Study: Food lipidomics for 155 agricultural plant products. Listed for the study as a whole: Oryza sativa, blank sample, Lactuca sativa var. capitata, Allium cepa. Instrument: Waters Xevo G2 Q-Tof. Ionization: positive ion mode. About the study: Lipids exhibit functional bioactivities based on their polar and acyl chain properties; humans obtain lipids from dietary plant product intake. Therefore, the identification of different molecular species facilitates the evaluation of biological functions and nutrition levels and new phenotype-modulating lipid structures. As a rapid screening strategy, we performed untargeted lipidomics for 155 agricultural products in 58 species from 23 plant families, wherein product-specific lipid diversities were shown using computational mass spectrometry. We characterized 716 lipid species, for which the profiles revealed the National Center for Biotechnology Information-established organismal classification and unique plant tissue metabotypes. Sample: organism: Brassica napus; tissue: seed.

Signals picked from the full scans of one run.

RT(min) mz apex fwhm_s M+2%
8.71 822.756 8.9e3 16 10
8.74 1028.916 7.3e4 10 -
8.74 886.781 7.0e3 14 -
8.74 1004.912 6.3e3 19 -
8.74 1069.944 4.2e3 10 -
8.74 1033.875 3.2e3 6 -
8.78 848.766 1.6e5 8 19
8.78 1030.929 7.2e4 10 24
8.78 1024.887 3.1e4 8 -
8.78 889.797 1.1e4 8 -
8.78 1071.945 3.5e3 18 -
8.78 1066.916 3.5e3 12 -
8.78 1065.908 2.6e3 10 -
8.81 810.753 3.4e3 16 11
8.85 874.782 3.0e5 8 21
8.85 950.813 2.8e5 10 25
8.85 915.810 1.8e4 12 11
8.85 991.840 1.5e4 8 -
8.85 879.739 3.9e3 10 -
8.85 976.857 2.3e3 12 -
8.88 1056.946 1.5e4 8 30
8.88 977.837 2.3e3 8 -
8.92 912.797 9.6e3 12 -
8.92 836.766 4.2e3 15 15
8.92 676.600 2.9e3 8 -
8.92 939.813 2.6e3 8 -
8.92 938.832 1.9e3 21 -
8.95 900.797 4.1e5 12 22
8.95 941.824 2.4e4 10 22
8.95 905.753 8.1e3 10 -
8.95 1016.891 3.0e3 23 -
8.95 863.778 2.7e3 29 -
8.95 922.739 2.1e3 8 -
8.98 690.612 4.2e3 10 -
9.02 926.812 5.1e5 11 22
9.02 967.840 2.8e4 11 23
9.02 862.783 4.2e3 12 30
9.02 947.746 4.2e3 8 -
9.02 1042.910 3.0e3 17 -
9.06 1032.941 2.0e4 17 -
